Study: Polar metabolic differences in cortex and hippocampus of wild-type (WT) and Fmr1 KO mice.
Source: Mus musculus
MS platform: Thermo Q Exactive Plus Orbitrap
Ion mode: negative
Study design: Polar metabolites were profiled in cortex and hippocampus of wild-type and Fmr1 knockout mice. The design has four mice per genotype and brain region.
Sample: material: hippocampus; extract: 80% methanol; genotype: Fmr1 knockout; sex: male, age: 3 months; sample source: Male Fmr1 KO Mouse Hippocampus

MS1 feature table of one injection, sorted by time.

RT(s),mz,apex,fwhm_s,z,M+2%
103,679.345,3.6e4,7,-,-
103,401.186,3.5e4,7,-,-
103,229.180,3.4e4,16,-,-
103,622.336,3.4e4,9,-,-
103,405.263,3.1e4,4,-,-
103,269.212,2.8e5,23,-,-
103,225.186,1.0e5,15,-,-
103,643.289,8.2e4,22,1,-
103,377.200,5.2e4,19,-,-
103,255.255,4.5e4,9,-,-
103,602.329,4.1e4,22,-,-
103,573.295,4.1e4,30,-,-
103,464.314,3.5e4,26,-,-
103,255.102,3.5e4,7,-,-
104,213.185,3.3e5,16,-,-
104,522.284,2.0e5,23,1,-
104,206.162,1.8e5,27,-,-
104,131.035,1.7e5,9,-,-
104,133.051,1.6e5,11,-,-
104,157.051,1.6e5,13,-,-
104,80.300,1.4e5,10,-,-
104,171.067,1.4e5,7,-,-
104,80.263,1.2e5,9,-,-
104,159.066,1.2e5,10,-,-
104,147.067,1.0e5,10,-,-
104,221.154,1.0e5,16,-,-
104,195.138,9.7e4,14,-,-
104,173.082,8.0e4,17,-,-
104,146.024,8.0e4,22,-,-
104,116.070,7.5e4,23,-,-
104,623.195,7.1e4,13,-,-
104,940.498,6.9e4,16,-,-
104,220.146,6.6e4,16,-,-
104,235.170,6.3e4,26,-,-
104,102.223,5.6e4,7,-,-
104,225.089,4.3e4,4,-,-
104,383.176,3.9e4,11,-,-
104,255.070,3.6e4,7,-,-
104,524.300,3.2e5,29,-,-
104,285.207,6.7e4,16,-,-
104,283.192,6.5e4,14,-,-
104,522.237,6.2e4,23,-,-
104,261.646,6.0e4,9,-,-
104,287.223,4.5e4,20,-,-
104,445.296,4.2e4,19,-,-
104,283.147,4.2e4,13,-,-
104,343.260,3.6e4,11,-,-
104,498.247,3.2e4,7,-,-
105,115.075,2.6e5,51,-,-
105,569.272,2.1e5,23,-,-
105,480.310,1.4e5,20,-,-
105,197.154,1.3e5,10,-,-
105,233.154,1.2e5,22,-,-
105,241.181,1.1e5,10,-,-
105,249.149,8.3e4,15,-,-
105,98.023,7.7e4,20,-,-
105,270.215,6.1e4,19,-,-
105,239.129,5.4e4,17,-,-
105,257.212,5.1e4,20,-,-
105,544.268,5.0e4,23,-,-
105,267.160,4.8e4,11,-,-
105,521.734,4.6e4,9,-,-
105,268.138,4.2e4,9,-,-
105,267.197,4.1e4,13,-,-
105,297.207,3.6e4,10,-,-
105,349.203,3.4e4,4,-,-
105,283.111,3.1e4,6,-,-
105,291.100,3.0e4,6,-,-
106,452.278,9.5e4,23,-,-
106,582.341,4.5e4,29,-,-
106,255.160,4.1e4,14,-,-
106,478.294,3.8e4,23,-,-
106,284.223,3.3e4,14,-,-
107,572.293,2.0e5,23,-,-
107,351.185,9.9e4,8,-,-
107,274.112,7.4e4,8,-,-
107,222.144,7.1e4,14,-,-
107,95.979,6.7e4,22,-,-
107,228.233,5.5e4,17,-,-
107,241.054,5.0e4,9,-,-
107,239.165,4.6e4,13,-,-
107,359.208,3.9e4,9,-,-
107,254.249,3.1e4,7,-,-
107,263.129,3.0e4,4,-,-
107,315.196,2.3e5,11,1,-
107,371.244,3.8e4,22,-,-
107,496.268,3.5e4,23,-,-
107,436.282,3.4e4,17,-,-
108,145.051,3.2e5,13,-,-
108,209.154,3.2e5,13,-,-
108,157.115,1.2e5,6,-,-
108,213.149,1.1e5,16,-,-
108,251.129,6.3e4,12,-,-
108,290.187,6.1e4,14,-,-
108,167.143,6.0e4,7,-,-
108,283.155,5.4e4,22,-,-
108,189.128,4.7e4,9,-,-
108,234.064,3.8e4,7,-,-
108,295.122,3.7e4,10,-,-
109,271.206,3.9e4,10,-,-
109,524.279,3.2e4,14,-,-
109,494.325,3.2e4,20,-,-
110,598.309,1.1e5,24,-,-
110,183.138,1.0e5,13,-,-
110,311.654,1.0e5,9,-,-
110,207.138,9.6e4,13,-,-
110,731.359,7.6e4,9,-,-
110,187.133,7.2e4,20,-,-
110,80.964,6.4e4,13,-,-
110,167.107,5.4e4,12,-,-
110,73.028,5.1e4,14,-,-
110,356.172,4.8e4,13,-,-
110,115.039,4.4e4,12,-,-
110,110.999,4.4e4,13,-,-
110,255.124,4.2e4,23,-,-
110,256.101,3.8e4,10,-,-
110,242.212,3.7e4,13,-,-
110,287.186,3.7e4,9,-,-
110,483.226,3.4e4,6,-,-
110,248.973,3.4e4,3,-,-
110,221.118,2.9e4,22,-,-
110,409.236,1.7e5,23,-,-
110,500.278,3.4e4,20,-,-
110,558.331,3.0e4,19,-,-
110,365.163,3.0e4,17,-,-
111,165.040,2.7e5,14,-,-
111,406.148,2.2e5,10,1,8
111,80.300,2.1e5,7,-,-
111,80.263,2.0e5,7,-,-
111,233.118,1.4e5,11,1,-
111,80.337,1.4e5,9,-,-
111,169.122,1.2e5,13,-,-
111,270.207,1.1e5,10,-,-
111,94.037,1.1e5,133,-,-
111,199.133,1.0e5,17,-,-
111,113.060,6.4e4,13,-,-
111,929.472,6.2e4,10,-,-
111,624.316,6.0e4,27,-,-
111,149.009,5.7e4,12,-,-
111,229.144,5.7e4,16,-,-
111,164.115,5.6e4,14,-,-
111,81.338,5.5e4,7,-,-
111,191.107,5.1e4,13,-,-
111,81.301,4.4e4,6,-,-
111,329.190,3.7e4,7,-,-
111,356.244,3.7e4,13,-,-
111,329.233,1.0e5,13,1,-
111,249.113,7.1e4,10,-,-
111,518.299,3.8e4,13,-,-
111,249.032,3.8e4,6,-,-
113,155.107,1.6e5,17,-,-
113,189.055,1.1e5,12,-,-
113,557.329,1.1e5,20,-,-
113,123.055,1.0e5,14,-,-
113,80.374,6.4e4,13,-,-
113,440.211,5.9e4,12,1,-
113,185.081,5.8e4,13,-,-
113,127.075,5.2e4,12,-,-
113,74.023,4.9e4,17,-,-
113,137.060,4.6e4,10,-,-
113,367.214,4.5e4,37,-,-
113,136.996,3.8e4,6,-,-
113,435.252,5.5e4,24,-,-
113,227.038,4.1e4,10,-,-
113,225.089,3.4e4,9,-,-
114,201.113,2.0e5,9,-,-
114,221.081,1.6e5,9,-,-
114,185.117,1.1e5,22,-,-
114,215.165,6.4e4,17,-,-
114,219.601,5.6e4,6,-,-
114,101.023,5.6e4,14,-,-
114,936.459,4.9e4,7,-,-
114,107.049,4.5e4,6,-,-
114,288.255,4.2e4,3,-,-
114,152.995,3.8e4,7,-,-
114,256.192,3.6e4,10,-,-
114,301.202,5.5e4,17,-,-
115,153.091,8.8e4,14,-,-
115,155.070,8.3e4,13,-,-
115,227.128,8.0e4,20,-,-
115,127.112,7.5e4,6,-,-
115,199.006,5.6e4,6,-,-
115,99.044,4.7e4,7,-,-
115,273.134,4.6e4,19,-,-
115,165.055,3.7e4,6,-,-
115,258.080,3.1e4,9,-,-
116,288.091,6.4e4,9,-,-
117,301.158,1.8e5,10,1,-
117,328.213,1.2e5,10,1,-
117,141.091,9.9e4,14,-,-
117,82.040,9.1e4,9,-,-
117,81.044,8.3e4,9,-,-
117,343.132,7.4e4,9,-,-
117,125.096,6.6e4,12,-,-
117,287.002,6.4e4,10,-,-
117,161.060,5.5e4,6,-,-
117,200.129,5.2e4,6,-,-
117,86.023,4.6e4,7,-,-
117,333.008,3.9e4,9,-,-
117,299.223,3.5e4,19,-,-
